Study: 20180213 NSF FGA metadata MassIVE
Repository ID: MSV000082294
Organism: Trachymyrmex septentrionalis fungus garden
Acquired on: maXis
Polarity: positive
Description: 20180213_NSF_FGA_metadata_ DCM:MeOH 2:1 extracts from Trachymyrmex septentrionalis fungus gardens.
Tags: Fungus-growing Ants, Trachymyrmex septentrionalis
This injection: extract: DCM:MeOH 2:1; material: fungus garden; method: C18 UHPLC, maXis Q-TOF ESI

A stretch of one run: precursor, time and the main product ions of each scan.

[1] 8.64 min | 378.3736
# intense
97.104 100.070 111.119 135.106 137.112 139.110 149.127 150.134 163.142 168.132 176.054 196.177 211.140 225.149 296.290 298.318 358.247 376.324

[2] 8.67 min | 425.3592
# intense
163.143 165.986 167.995 168.054 170.080 191.148 206.009 210.158 227.130 233.140 260.033 273.058 273.095 316.079 364.390 381.322 388.291 408.383

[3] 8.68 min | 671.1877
# intense
504.202 505.204
# moderate
175.110 191.143 330.099 506.196
# faint
176.119 192.146 314.066 331.096 356.118 448.142

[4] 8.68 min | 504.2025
# intense
167.991 191.144 251.045 504.199
# moderate
112.124 123.114 159.077 175.114 239.107 249.178 252.048 256.282 330.089 330.116 330.817 356.119 378.181 502.424

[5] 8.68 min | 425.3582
# intense
425.361
# moderate
163.141 164.022 166.033 175.058 201.100 205.189 313.220 314.194 316.087 316.124 372.182 390.375 408.366 423.304
# faint
161.173 260.149 345.063

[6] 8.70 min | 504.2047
# intense
251.042 252.056 314.073
# moderate
98.053 121.077 137.092 151.030 179.083 180.116 191.093 191.149 191.167 278.088 377.156 389.189 390.238 445.337 458.353

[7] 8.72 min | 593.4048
# intense
213.076 593.411
# moderate
117.071 195.062 479.263 481.267 533.399 591.401
# faint
133.106 149.049 177.063 196.027 305.204 365.194 367.156 421.265 534.375 590.507

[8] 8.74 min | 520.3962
# intense
250.145
# moderate
149.097 167.998 190.119 191.106 232.138 251.152 278.144 296.154 408.275
# faint
135.079 163.115 167.107 208.126 209.121 233.138 237.122 297.148

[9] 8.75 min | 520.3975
# intense
191.107 232.136 250.145 278.143
# moderate
149.093 167.994 208.131 251.145 296.151 408.275
# faint
103.085 163.112 190.120 209.113 233.137 237.110 260.121 279.143

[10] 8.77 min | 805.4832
# intense
163.111 415.180 416.179 471.240 527.306
# moderate
149.059 199.962 200.966 472.243 528.292 563.244 564.237 619.286 675.328
# faint
219.174 415.092 563.208 675.367

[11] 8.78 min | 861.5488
# intense
415.174 471.241 527.300 528.304
# moderate
149.063 163.110 416.176 472.238 563.214 563.247 582.275 619.295 675.362 731.424
# faint
219.171 417.187 581.217 581.244

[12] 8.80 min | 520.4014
# intense
250.142 278.142 520.398
# moderate
187.144 190.122 191.114 192.099 208.145 232.136 284.319 296.181 408.313
# faint
163.108 163.161 251.172 297.147 408.241 409.279

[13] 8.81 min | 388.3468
# intense
304.180 305.172 386.261
# moderate
163.157 175.121 304.351 306.176 307.204
# faint
147.112 304.074 306.209 345.187 385.372 386.375

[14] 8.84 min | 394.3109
# intense
137.034
# moderate
111.082 111.138 117.086 135.019 135.052 135.103 136.024 138.044 153.021 167.963 169.108 175.114 177.152 209.131 241.179 314.243 394.312

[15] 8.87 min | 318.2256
# intense
318.229
# moderate
149.032
# faint
116.050 147.106 148.019 150.035 161.995 162.012 162.034 163.044 167.008 175.052 179.072 191.118 216.096 225.176 231.096 305.227

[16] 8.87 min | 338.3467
# intense
256.259
# moderate
257.258
# faint
102.089 109.099 111.083 117.067 129.109 130.154 149.091 163.108 167.994 172.150 175.151 181.083 224.147 256.207 270.275 275.162

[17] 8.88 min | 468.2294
# intense
189.127 412.186
# moderate
175.120 190.134 300.047 412.103
# faint
105.058 149.107 161.144 174.098 175.023 210.191 217.173 308.276 413.120 413.160 414.188 465.396

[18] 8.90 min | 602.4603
# intense
135.098 490.262 490.300 490.375 491.287
# moderate
126.108 133.109 138.112 155.137 163.139 231.140 246.142 255.026 331.102 434.222 470.431 600.422 600.482

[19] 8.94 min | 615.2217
# intense
167.993 448.237
# moderate
168.994 170.006 448.199
# faint
97.103 123.150 135.010 147.121 167.926 169.990 175.149 223.040 449.179 449.245 449.280 450.240 450.276

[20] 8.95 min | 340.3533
# intense
256.266
# moderate
256.210 257.268 338.321 338.345
# faint
97.117 109.107 111.067 114.098 130.112 140.118 143.081 175.145 254.815 255.264 257.230 284.300 336.408

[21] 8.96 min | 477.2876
# intense
310.307 311.325
# moderate
310.378 311.279
# faint
121.014 159.069 165.986 167.991 168.017 172.040 229.168 253.033 266.100 301.168 311.230 402.206 403.244 474.410

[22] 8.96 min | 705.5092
# intense
151.129 251.207 299.257 299.297 313.267 327.302 327.318 366.383 453.168 453.229 535.452 535.491 536.479 536.515 537.498 563.515 579.362 579.410

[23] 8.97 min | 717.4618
# intense
194.995 523.468
# moderate
120.968 121.094 138.037 138.057 163.144 164.009 299.266 399.271 419.188 419.223 548.486 552.515 593.378 714.556 715.440 717.456

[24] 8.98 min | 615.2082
# intense
167.998 448.233
# moderate
169.003
# faint
117.073 168.957 169.993 173.080 179.166 205.196 217.121 263.207 276.187 334.989 395.245 448.298 449.227 449.254 450.258

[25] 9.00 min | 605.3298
# intense
170.975 181.043 213.018
# moderate
96.961 98.985 128.924 168.072 170.933 171.973 279.150
# faint
170.920 172.956 177.091 181.000 193.110 355.124 398.335 603.443

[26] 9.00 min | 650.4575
# intense
170.970 509.399 509.482 510.467
# moderate
96.084 109.087 170.939 181.048 211.193 213.038 215.179 254.228 255.217 342.067 372.170 495.376 510.408 648.414

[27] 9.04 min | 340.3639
# intense
116.101 256.249 256.291 257.247 257.299
# moderate
102.115 109.124 114.077 116.115 139.105 225.088 258.319 274.266 311.302 338.305 338.379
# faint
185.002 257.323

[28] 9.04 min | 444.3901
# intense
256.259 256.297 338.313 338.333 338.383
# moderate
107.030 107.058 256.201 257.224 257.255 257.311 339.319 339.372
# faint
95.094 112.112 169.079 171.112 248.233

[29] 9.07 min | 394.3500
# intense
199.968 394.347
# moderate
165.985 323.261
# faint
134.096 150.147 159.145 166.976 200.009 200.971 240.224 240.252 310.314 311.323 311.360 312.329 322.259 392.396

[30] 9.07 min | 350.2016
# intense
167.999
# moderate
168.997
# faint
97.112 119.087 135.004 164.173 169.044 169.995 170.993 180.093 233.116 233.172 234.196 269.246 270.327 271.307 291.195 348.369
